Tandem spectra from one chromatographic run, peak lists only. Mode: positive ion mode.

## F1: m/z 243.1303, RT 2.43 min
#Mass|I [%]
129.0620|13.7
132.1010|50.1
161.0047|12.5
175.0417|10.2
197.1273|62.8
198.1303|10.7
225.0185|12.2
225.9978|14.2
243.1300|100.0

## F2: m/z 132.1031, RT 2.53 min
#Mass|I [%]
86.0966|25.0
99.9306|5.6
132.1019|100.0

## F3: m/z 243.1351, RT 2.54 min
#Mass|I [%]
132.0967|27.4
133.1016|29.6
161.0919|13.3
162.0486|14.1
197.1268|90.7
207.1377|11.5
225.1460|16.3
243.1373|100.0

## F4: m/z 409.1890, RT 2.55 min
#Mass|I [%]
253.1184|62.3
268.0807|100.0
276.9357|83.6
297.0555|39.3
323.2328|63.9
356.9499|39.3
391.1883|52.4
407.0937|73.8
407.1769|50.8

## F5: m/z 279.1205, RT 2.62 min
#Mass|I [%]
121.0848|25.2
187.1368|19.5
200.0292|16.2
213.9390|5.6
233.9412|20.3
237.1031|30.1
243.1176|27.4
277.1000|25.9
279.1219|100.0

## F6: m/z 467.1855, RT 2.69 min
#Mass|I [%]
203.1206|12.3
205.0131|9.0
229.0309|8.8
238.9886|12.3
255.0592|15.0
328.1696|15.8
331.1956|13.0
354.0464|9.0
365.0101|10.5
432.4972|8.0
433.1387|8.3
438.0402|7.5
465.1321|8.5
467.1865|100.0

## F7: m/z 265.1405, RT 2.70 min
#Mass|I [%]
107.1118|6.0
107.1294|4.1
142.9647|13.1
143.0018|15.9
159.1477|3.7
172.0840|13.3
187.1115|17.2
204.0717|7.7
213.1176|5.2
229.1241|11.2
241.9574|12.5
245.0380|5.4
253.0246|9.7
265.1392|100.0

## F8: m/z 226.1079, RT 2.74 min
#Mass|I [%]
113.0203|10.9
167.0663|6.9
178.9975|7.8
207.1357|9.3
207.9825|11.9
226.1061|100.0

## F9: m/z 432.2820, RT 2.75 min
#Mass|I [%]
133.0853|50.1
177.1130|26.1
211.1741|12.2
214.8634|12.5
283.1787|19.3
285.1269|17.0
347.0533|12.2
371.2362|16.4
405.1252|15.0
415.2538|100.0
416.2495|23.8
416.2694|23.8
417.2532|16.1
432.2784|61.5

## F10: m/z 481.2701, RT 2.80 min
#Mass|I [%]
120.0034|69.0
137.0589|93.3
147.0524|55.4
273.0605|66.2
297.1160|44.6
307.1144|56.8
315.1284|69.0
324.1569|47.3
326.8784|40.6
328.1975|100.0
348.0014|55.4
451.1838|67.6
454.8047|54.1
464.1052|64.9

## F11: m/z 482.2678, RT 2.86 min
#Mass|I [%]
140.0741|19.5
177.0596|16.0
194.9894|20.6
210.0322|16.0
249.1075|17.0
283.0457|23.1
285.1073|16.7
314.7836|23.4
315.1310|14.5
325.1949|14.5
349.0548|20.6
357.1302|16.3
359.2607|9.9
482.2632|100.0

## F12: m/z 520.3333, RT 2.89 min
#Mass|I [%]
89.0573|19.3
177.1126|26.6
204.0691|17.4
219.1024|23.9
291.0736|18.7
312.9622|22.9
314.1606|16.4
407.8299|19.7
437.1280|19.3
503.3096|34.8
503.3498|37.4
504.3227|20.3
507.1975|19.7
520.3392|100.0

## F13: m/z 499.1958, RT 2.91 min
#Mass|I [%]
171.0797|13.0
243.1226|13.0
265.1490|13.0
267.1704|16.3
315.1587|11.6
327.8153|13.5
332.0922|18.2
344.3788|14.6
355.0802|17.4
367.8689|15.5
383.2083|11.9
394.9642|14.1
454.1590|14.4
499.1967|100.0

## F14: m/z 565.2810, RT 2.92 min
#Mass|I [%]
175.1188|11.6
265.0288|2.9
295.1273|7.6
321.1367|13.8
383.0938|4.3
386.8216|7.3
389.1064|6.4
402.0087|10.6
403.9893|6.9
438.8239|7.4
545.1731|16.1
545.2715|10.2
563.1403|50.5
565.2842|100.0

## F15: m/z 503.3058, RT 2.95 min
#Mass|I [%]
133.0842|75.5
175.0925|15.9
178.1205|19.6
221.1377|19.6
250.0641|21.2
264.7829|18.8
285.0990|27.3
296.2419|21.2
369.2097|20.4
398.9404|24.1
445.1528|21.6
455.0686|17.1
478.9751|16.7
503.3128|100.0

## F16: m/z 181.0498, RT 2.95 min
#Mass|I [%]
84.9614|41.1
139.9631|43.2
159.9569|8.5
181.0474|100.0

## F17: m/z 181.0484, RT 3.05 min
#Mass|I [%]
123.0394|5.7
153.0542|10.7
171.0612|6.8
181.0476|100.0

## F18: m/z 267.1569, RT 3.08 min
#Mass|I [%]
99.1185|1.6
105.0686|2.1
188.0753|2.3
191.1075|2.2
206.0902|1.5
221.1190|2.3
232.0993|1.5
237.1125|2.3
245.0982|1.4
249.1106|17.9
249.1579|1.5
250.1109|3.4
251.1159|1.7
267.1553|100.0

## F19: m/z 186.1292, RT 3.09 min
#Mass|I [%]
98.0522|34.4
106.0733|35.8
117.0914|8.5
123.9448|17.5
128.9521|22.6
163.1172|93.8
168.1184|13.7
177.0222|34.0
181.1221|44.3
181.9518|23.1
182.1255|20.8
186.1330|100.0

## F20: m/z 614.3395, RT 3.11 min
#Mass|I [%]
181.0476|87.0
215.1517|17.4
251.0244|100.0
267.1493|82.6
365.3333|52.2
378.8866|46.4
398.0633|60.9
398.1014|63.8
441.1284|49.3
465.3393|71.0
542.2367|71.0
544.0526|73.9
579.0273|52.2
611.3865|47.8

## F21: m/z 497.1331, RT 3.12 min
#Mass|I [%]
111.0378|11.7
173.9856|16.5
177.0188|14.6
181.0504|100.0
181.2238|9.6
199.0623|9.6
241.0750|9.3
246.0056|9.8
251.1065|14.4
267.1597|22.0
283.0953|14.4
343.0971|18.9
460.9678|11.7
495.2693|11.5

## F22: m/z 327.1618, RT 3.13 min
#Mass|I [%]
101.0621|19.7
119.0939|25.2
133.0900|19.1
137.0589|35.0
163.0783|100.0
243.1617|23.0
262.1272|20.4
265.0786|19.1
267.2697|24.0
273.0639|21.0
295.1368|56.9
309.2220|29.8
325.1910|20.7
327.1574|72.5

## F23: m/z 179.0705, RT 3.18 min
#Mass|I [%]
161.0614|28.1
179.0691|100.0

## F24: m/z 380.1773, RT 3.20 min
#Mass|I [%]
105.0665|4.4
111.0411|7.3
133.0885|6.0
248.1420|100.0
249.1444|24.4
261.0531|2.9
267.0617|5.4
294.0630|6.1
308.0453|3.5
312.0426|4.9
331.1713|4.3
359.2503|4.3
365.1672|4.1
380.1783|16.0

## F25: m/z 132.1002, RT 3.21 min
#Mass|I [%]
86.0954|37.6
90.0516|15.4
113.9603|20.8
122.0158|14.5
132.1030|100.0

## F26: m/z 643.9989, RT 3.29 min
#Mass|I [%]
131.1165|82.1
167.0733|73.2
221.0617|62.7
243.0594|49.3
249.0864|61.2
281.1472|71.7
342.9566|53.7
385.0072|61.2
417.1649|52.2
433.1890|100.0
450.8176|61.2
475.0699|73.2
551.1855|58.2
603.2126|55.2

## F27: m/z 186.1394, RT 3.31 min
#Mass|I [%]
107.0535|16.9
162.0064|18.2
163.1132|100.0
164.1189|32.0

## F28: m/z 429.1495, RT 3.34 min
#Mass|I [%]
91.0515|34.0
163.1158|41.0
232.0633|44.4
232.0820|31.2
249.1130|35.4
249.1535|59.7
283.1400|40.3
295.0939|36.8
295.1686|34.0
314.1625|45.1
373.2056|36.8
381.0959|34.0
384.0074|31.2
411.2600|100.0

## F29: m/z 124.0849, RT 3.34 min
#Mass|I [%]
84.0455|17.8
124.0859|100.0

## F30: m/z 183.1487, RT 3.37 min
#Mass|I [%]
97.9645|6.2
113.9608|15.9
115.9781|5.8
123.0787|10.4
143.9525|9.2
155.9733|8.8
156.1357|91.7
157.1424|14.7
159.9706|34.8
177.9800|19.4
183.1465|100.0

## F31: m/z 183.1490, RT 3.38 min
#Mass|I [%]
97.9667|12.7
131.9745|17.8
140.9811|6.6
148.0110|19.8
156.1401|32.7
159.9695|41.5
177.9879|17.1
183.1467|100.0

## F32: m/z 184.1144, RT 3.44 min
#Mass|I [%]
103.0520|13.0
141.9610|13.8
159.9655|12.0
161.0963|47.5
163.0719|3.1
163.8351|4.6
165.8495|4.6
181.1275|12.8
184.1163|100.0

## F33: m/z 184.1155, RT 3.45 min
#Mass|I [%]
77.0036|5.8
79.0225|5.6
109.0996|6.8
113.9624|6.0
143.0913|5.9
159.9702|13.5
161.0999|37.8
163.1195|11.2
166.0848|5.6
167.1077|5.4
177.9759|9.3
179.1148|11.1
181.1403|5.5
184.1131|100.0

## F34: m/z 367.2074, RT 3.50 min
#Mass|I [%]
101.0549|17.4
109.0588|24.3
184.0732|19.0
197.0975|21.8
224.0901|21.8
251.1264|25.5
262.0972|19.6
266.0862|27.7
271.0421|18.1
321.0838|19.9
349.2007|15.9
365.1827|16.8
365.2535|17.1
367.2077|100.0

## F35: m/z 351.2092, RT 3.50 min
#Mass|I [%]
164.0394|11.7
173.1254|11.5
200.1214|13.8
227.1289|4.0
237.0438|10.5
244.0191|12.2
248.8835|15.2
293.1349|9.4
315.9969|11.2
333.2137|10.8
334.2102|9.1
345.0409|13.6
349.1618|9.6
351.2140|100.0

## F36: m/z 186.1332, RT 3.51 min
#Mass|I [%]
83.0840|5.7
127.0966|6.6
145.1041|25.5
162.1022|12.8
162.9987|4.8
163.1152|100.0
163.1825|2.6
164.1163|15.4
165.1289|4.8
167.1059|4.3
181.1264|53.0
182.1203|7.0
186.1301|45.7

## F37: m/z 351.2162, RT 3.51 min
#Mass|I [%]
137.0563|9.6
174.1015|11.4
235.0889|8.7
236.0984|6.4
252.1723|6.3
293.0650|5.7
294.1381|5.2
296.1946|6.4
307.1671|6.8
314.1935|7.1
332.1595|12.8
333.1574|4.9
349.1958|14.1
351.2110|100.0

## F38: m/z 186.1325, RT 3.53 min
#Mass|I [%]
93.0324|14.0
99.0611|13.2
140.1354|10.0
142.0889|5.9
145.1027|9.0
163.1142|100.0
164.1211|12.1
167.0985|8.4
168.0622|7.5
181.1202|50.2
186.1311|68.6

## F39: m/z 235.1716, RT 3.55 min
#Mass|I [%]
86.0971|100.0
158.8851|11.1
171.0059|19.9
212.9993|21.3
229.9978|15.8

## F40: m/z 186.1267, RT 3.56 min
#Mass|I [%]
127.0953|10.1
141.1242|6.9
145.1044|27.1
163.1155|60.0
164.1110|22.4
181.1212|31.0
182.1280|10.5
183.1277|9.9
186.1302|100.0

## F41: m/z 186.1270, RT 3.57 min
#Mass|I [%]
79.0177|7.2
81.0147|6.2
85.9609|4.6
109.0644|7.3
127.0937|8.5
154.0659|6.0
163.1134|100.0
164.1146|10.3
165.1128|7.0
169.0885|8.8
181.1239|13.3
182.1383|6.5

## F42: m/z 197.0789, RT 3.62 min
#Mass|I [%]
169.1277|18.9
174.9722|29.6
179.0740|30.0
197.0785|100.0

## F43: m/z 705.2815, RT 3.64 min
#Mass|I [%]
181.0497|100.0
181.0944|10.4
182.0563|19.8
199.0541|9.2
295.1376|9.2
343.1011|38.1
345.1687|10.0
391.1325|10.0
424.0719|9.2
427.1217|9.2
538.0405|9.2
644.0131|55.0
645.0106|10.6
674.7387|12.5

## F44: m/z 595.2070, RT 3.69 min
#Mass|I [%]
147.0684|12.4
157.0883|8.0
277.1506|7.2
287.0914|100.0
288.0951|12.4
339.0202|6.8
366.0110|6.5
397.1280|9.2
431.1226|6.8
431.1620|6.8
433.1538|8.8
449.1388|12.9
523.0004|6.6
535.0104|7.7

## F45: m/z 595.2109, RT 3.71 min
#Mass|I [%]
85.0264|16.5
90.0606|9.4
133.0929|9.8
167.0709|11.8
175.0356|11.8
195.0296|15.9
225.0742|9.5
287.0924|100.0
288.0951|11.6
309.1218|10.9
415.1428|23.7
433.1524|27.1
465.8485|9.5
593.2011|13.7

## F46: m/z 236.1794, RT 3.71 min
#Mass|I [%]
86.0943|100.0
101.0615|74.6
126.0159|24.6
153.0520|28.0
189.0171|50.0
194.9457|59.3
212.9918|49.2
213.0857|64.4

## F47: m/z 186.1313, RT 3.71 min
#Mass|I [%]
75.0266|6.2
95.0145|10.4
96.0944|7.6
103.0593|9.0
121.0660|10.4
140.9997|7.8
145.1038|8.8
163.1166|100.0
164.1103|7.1
169.1250|5.4
181.1253|65.3
181.9526|11.0
182.1256|7.8
186.1299|53.7

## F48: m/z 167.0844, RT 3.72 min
#Mass|I [%]
84.9604|100.0
120.9756|11.9
124.0852|21.7
125.9870|15.5
126.9907|6.5
131.0731|22.0
143.9973|58.1
151.0972|15.2
162.0058|81.2
167.0875|86.6

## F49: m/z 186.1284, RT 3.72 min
#Mass|I [%]
76.0868|1.9
105.0531|6.6
125.0375|3.9
127.0938|20.8
135.0872|6.3
138.0522|5.2
145.1040|11.3
146.1035|3.7
163.1159|78.1
167.1084|9.0
181.1252|35.5
181.9559|12.3
182.1338|3.4
186.1303|100.0

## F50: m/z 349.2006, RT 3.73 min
#Mass|I [%]
183.0995|6.9
191.0071|9.1
200.0644|6.8
257.1157|8.4
297.3204|10.9
302.0242|5.6
307.1519|6.5
311.1632|6.8
313.1686|12.9
331.1848|9.7
333.2034|7.9
334.1177|6.2
347.1777|17.2
349.1973|100.0

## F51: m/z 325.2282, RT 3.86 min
#Mass|I [%]
99.0411|22.4
149.1274|12.6
154.9232|22.1
163.0751|16.1
207.0669|18.1
233.0859|18.4
233.1630|31.0
259.9648|18.7
267.0569|16.1
267.2662|20.4
285.2770|33.1
309.1991|14.7
310.1782|16.1
325.2313|100.0

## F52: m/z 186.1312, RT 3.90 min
#Mass|I [%]
120.0426|3.7
121.0659|4.8
125.0341|3.1
127.0938|10.3
136.0834|3.1
145.1040|14.3
163.1151|100.0
164.1120|5.4
169.0661|3.3
180.0805|3.1
181.1234|30.7
181.9506|4.7
182.1286|3.3
186.1289|34.1

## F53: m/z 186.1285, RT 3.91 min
#Mass|I [%]
107.0481|3.8
116.9707|3.9
117.9772|5.6
121.0666|3.9
127.0931|4.2
145.1048|16.0
146.1084|4.2
162.1065|5.5
162.9191|4.4
163.1143|88.0
164.1207|13.0
181.1245|45.2
182.1289|5.4
186.1310|100.0

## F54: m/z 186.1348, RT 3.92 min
#Mass|I [%]
77.0042|5.3
93.0349|7.1
127.0932|14.9
128.0941|4.9
142.0857|4.7
145.1034|26.2
146.1029|9.9
163.1140|100.0
163.1591|6.8
164.1168|14.1
165.1027|6.6
181.1243|45.0
182.1236|12.7
186.1323|81.3

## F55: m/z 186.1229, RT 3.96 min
#Mass|I [%]
75.0267|2.7
83.0846|3.1
85.0635|2.9
93.0395|2.2
99.0607|3.4
107.0528|2.2
121.0650|2.0
127.0957|6.1
145.1030|6.7
163.1149|100.0
164.1177|8.0
181.1242|19.2
182.1307|4.5

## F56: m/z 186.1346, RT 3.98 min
#Mass|I [%]
75.0229|6.4
89.0401|5.3
95.0179|4.6
99.0646|10.1
128.0975|8.4
145.1036|5.5
146.1101|5.7
163.1133|100.0
163.1402|5.0
164.1174|18.2
167.0986|5.0
181.1234|30.6
182.1298|5.3
186.1306|99.5

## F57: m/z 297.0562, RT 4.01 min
#Mass|I [%]
158.9750|6.7
159.9836|4.6
180.0719|6.7
184.0705|6.4
191.0730|4.3
211.0742|8.0
221.1115|8.4
223.0845|4.3
250.9442|5.9
255.0013|4.5
275.2619|5.6
279.1363|5.0
295.1362|5.9
297.0550|100.0

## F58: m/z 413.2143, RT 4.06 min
#Mass|I [%]
173.9526|16.1
191.0215|17.1
191.1005|17.1
199.1329|20.1
225.0703|11.8
245.2336|16.8
279.1662|20.4
307.1487|12.8
368.9942|12.8
393.2728|11.5
397.1853|11.5
409.9051|16.8
411.2029|16.1
413.2171|100.0

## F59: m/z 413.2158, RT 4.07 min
#Mass|I [%]
127.0729|21.1
164.0860|25.0
210.1081|18.6
217.1060|19.6
223.0909|84.3
224.0996|18.6
229.1437|25.5
325.9463|16.2
342.1117|26.0
349.0604|36.8
371.1496|20.1
380.2620|25.5
411.1924|17.2
413.2170|100.0

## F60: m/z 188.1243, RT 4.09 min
#Mass|I [%]
127.0779|26.8
141.0962|38.3
163.1141|33.3
164.1214|82.5
165.1123|33.3
166.1130|24.1
181.9426|30.6
182.1262|52.5
183.1186|33.9
186.1242|15.8
188.1247|100.0

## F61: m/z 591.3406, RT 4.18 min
#Mass|I [%]
178.0801|10.8
179.1065|8.2
180.0547|14.1
187.0903|7.6
205.0959|10.8
217.1162|7.6
233.1355|14.3
233.9902|12.0
278.1891|100.0
279.1965|20.2
280.2025|11.7
369.2207|10.8
395.1717|7.6
462.9793|10.2

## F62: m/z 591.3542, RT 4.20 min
#Mass|I [%]
99.0848|21.6
169.0887|15.2
179.0094|15.9
233.1283|29.2
243.9970|17.1
245.1119|15.2
278.1931|100.0
279.1963|40.0
323.0434|15.2
372.1815|18.4
378.8873|15.6
402.1496|15.6
417.1719|19.7
543.9825|24.1

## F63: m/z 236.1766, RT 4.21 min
#Mass|I [%]
86.0967|98.2
121.0994|66.1
125.0296|64.4
175.0840|30.4
193.9711|59.1
200.1994|100.0
229.9958|56.5

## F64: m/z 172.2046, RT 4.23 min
#Mass|I [%]
145.0541|20.2
147.0283|20.5
150.0091|17.8
155.0677|16.2
172.2049|100.0

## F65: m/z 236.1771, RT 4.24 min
#Mass|I [%]
86.0967|100.0
125.0272|16.1
189.0516|24.2
199.9650|19.9
200.1986|43.6
201.1494|33.4

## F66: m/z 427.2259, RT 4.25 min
#Mass|I [%]
162.0652|11.6
170.1104|10.3
211.0987|10.3
217.0323|9.5
239.1244|15.1
256.1273|11.8
259.1419|14.1
287.1352|12.6
290.1044|12.6
296.2028|10.7
376.2484|10.5
399.2153|11.1
416.1530|11.3
427.2321|100.0

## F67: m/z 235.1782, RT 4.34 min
#Mass|I [%]
86.0983|100.0
107.0467|35.6
217.1039|35.6
219.1581|55.8
221.0222|41.4
229.9995|51.0

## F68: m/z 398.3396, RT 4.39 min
#Mass|I [%]
105.0521|10.3
159.1040|12.4
181.0553|20.2
189.0886|10.3
189.1061|10.3
227.1611|12.4
235.1273|14.0
255.1257|12.7
314.9091|18.6
337.1583|12.1
341.2319|14.2
357.1518|13.2
366.2448|12.4
398.3379|100.0

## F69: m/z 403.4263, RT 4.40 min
#Mass|I [%]
124.0381|3.8
185.2066|3.8
202.2179|100.0
203.2209|18.4
204.2261|2.4
247.1768|2.9
254.0478|3.0
271.1138|2.2
275.9535|3.3
295.1602|3.0
330.1112|2.8
336.2344|2.4
367.1215|3.2
403.4309|22.9

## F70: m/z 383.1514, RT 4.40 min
#Mass|I [%]
123.0431|8.3
193.0814|10.0
196.1776|8.4
231.0628|10.4
251.0384|8.0
259.1281|8.7
266.0705|6.9
267.0755|13.7
294.1022|16.7
305.0742|7.1
337.1089|22.3
349.1942|7.3
352.0972|7.0
383.1560|100.0

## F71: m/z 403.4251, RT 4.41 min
#Mass|I [%]
184.2127|2.7
202.2158|100.0
203.2209|14.3
237.0839|2.3
274.1397|2.9
304.0464|2.1
311.9278|2.1
332.2468|2.6
338.0211|3.1
339.1433|2.1
352.1983|2.6
403.4277|24.5

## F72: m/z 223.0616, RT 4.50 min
#Mass|I [%]
177.0604|8.3
177.0861|6.2
177.9821|12.8
188.9783|12.4
191.0008|10.5
209.0049|7.3
214.9754|12.4
219.0909|9.4
223.0628|100.0

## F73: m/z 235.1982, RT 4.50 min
#Mass|I [%]
86.0963|100.0
124.0350|36.9
153.0924|21.5
199.0002|25.5
206.1479|38.9
207.0037|40.9
217.1543|23.5
219.0561|32.9

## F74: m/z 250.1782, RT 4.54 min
#Mass|I [%]
136.0063|90.6
192.0152|58.1
192.9734|60.8
205.0377|59.5
232.1528|100.0
248.1650|23.0

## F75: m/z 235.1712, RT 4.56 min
#Mass|I [%]
86.0979|100.0
125.0303|37.9
210.9649|11.6
217.1148|38.4
229.9927|19.5

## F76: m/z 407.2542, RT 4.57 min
#Mass|I [%]
139.0453|25.5
167.0728|7.8
167.1010|9.0
226.0859|7.2
267.1317|7.9
277.1713|7.2
287.1683|7.0
353.1987|8.9
359.2729|15.1
377.2287|7.2
392.1067|7.0
405.2217|6.5
405.2475|7.4
407.2487|100.0

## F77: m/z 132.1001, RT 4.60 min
#Mass|I [%]
86.0940|12.4
132.1011|100.0

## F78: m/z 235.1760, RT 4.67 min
#Mass|I [%]
86.0961|100.0
87.1006|16.4
173.0762|16.8
194.0584|15.5
194.9847|13.9
199.1043|18.1
206.8943|8.1
207.1797|5.5
217.1157|10.0

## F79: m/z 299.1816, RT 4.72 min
#Mass|I [%]
169.0853|14.8
185.0612|18.4
211.0951|20.2
228.0559|13.4
239.2311|44.5
239.2539|14.8
240.2373|44.5
257.2508|10.4
258.2542|14.5
265.1909|13.1
275.2520|9.5
283.1806|18.4
299.1797|100.0

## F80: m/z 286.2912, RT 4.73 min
#Mass|I [%]
87.0467|7.0
109.1032|8.1
123.1158|9.5
132.0046|5.8
228.0401|2.8
240.2332|100.0
241.2358|21.5
243.1088|6.6
251.0722|6.5
262.0673|7.1
269.1327|4.4
283.0844|6.5

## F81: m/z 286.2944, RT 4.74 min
#Mass|I [%]
175.0226|8.3
240.2326|100.0
241.2335|17.5
259.1489|2.8
267.2745|4.0

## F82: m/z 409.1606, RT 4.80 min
#Mass|I [%]
159.1143|79.7
230.0519|88.1
241.1533|71.2
245.2240|93.2
251.1180|83.1
312.9359|76.3
342.1432|52.6
349.1230|78.0
354.1539|100.0
389.1694|35.6
390.1819|61.0
404.7143|23.7
407.1472|54.2
407.2549|71.2

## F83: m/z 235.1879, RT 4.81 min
#Mass|I [%]
86.0961|100.0
199.0967|55.3
203.0348|57.4
217.1047|72.3
219.0198|11.7

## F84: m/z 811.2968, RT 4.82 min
#Mass|I [%]
409.1625|100.0
410.1636|23.3
411.1619|4.1
425.1302|10.2

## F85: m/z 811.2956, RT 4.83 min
#Mass|I [%]
409.1628|100.0
410.1633|23.4
411.1668|4.5
425.1300|12.1
426.1330|4.3
427.1410|2.2

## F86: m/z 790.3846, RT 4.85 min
#Mass|I [%]
105.0710|14.5
122.0731|9.3
171.1353|7.3
267.1215|19.2
307.1110|10.7
331.0134|7.2
387.1754|100.0
388.1784|20.7
389.1886|12.5
404.2044|57.5
405.2108|14.8
409.1564|28.8
469.3105|8.0
595.3428|7.6

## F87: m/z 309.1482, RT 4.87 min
#Mass|I [%]
131.0498|9.9
137.0601|8.1
145.0650|10.9
157.0601|9.2
159.0443|8.7
161.0593|14.1
168.0983|8.7
174.0697|8.7
208.0850|11.5
216.1095|9.7
223.0824|15.6
247.0769|8.8
255.1080|10.4
309.1514|100.0

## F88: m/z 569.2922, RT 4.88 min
#Mass|I [%]
151.0696|13.0
190.0166|13.4
211.0839|15.5
219.1052|21.5
249.1547|24.6
274.9327|18.0
285.9950|15.8
291.0937|14.8
321.0548|15.8
323.2234|18.0
351.1527|14.4
465.8516|13.4
555.5141|21.8
569.2885|100.0

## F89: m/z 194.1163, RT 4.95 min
#Mass|I [%]
83.0231|13.0
119.0511|37.5
176.1071|30.0
194.1149|100.0

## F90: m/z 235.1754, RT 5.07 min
#Mass|I [%]
86.0947|7.9
91.0529|11.7
147.9891|13.3
159.0607|9.7
194.9966|6.2
206.9791|8.6
217.1069|7.2
235.1786|100.0

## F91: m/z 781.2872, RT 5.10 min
#Mass|I [%]
186.0789|10.3
196.1217|9.4
201.0840|9.6
241.0869|9.9
243.1322|10.1
365.0649|29.5
395.1173|28.8
396.1005|12.7
409.1639|100.0
410.1703|40.5
411.1815|17.3
493.2137|9.6
693.9875|11.7
731.3661|10.1

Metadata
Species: Homo sapiens
Instrument: maXis
Preparation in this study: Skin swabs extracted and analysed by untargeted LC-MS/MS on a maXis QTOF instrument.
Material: skin swab
Clinical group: healthy
Study: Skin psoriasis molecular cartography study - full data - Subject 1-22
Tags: Skin, Psoriasis
MassIVE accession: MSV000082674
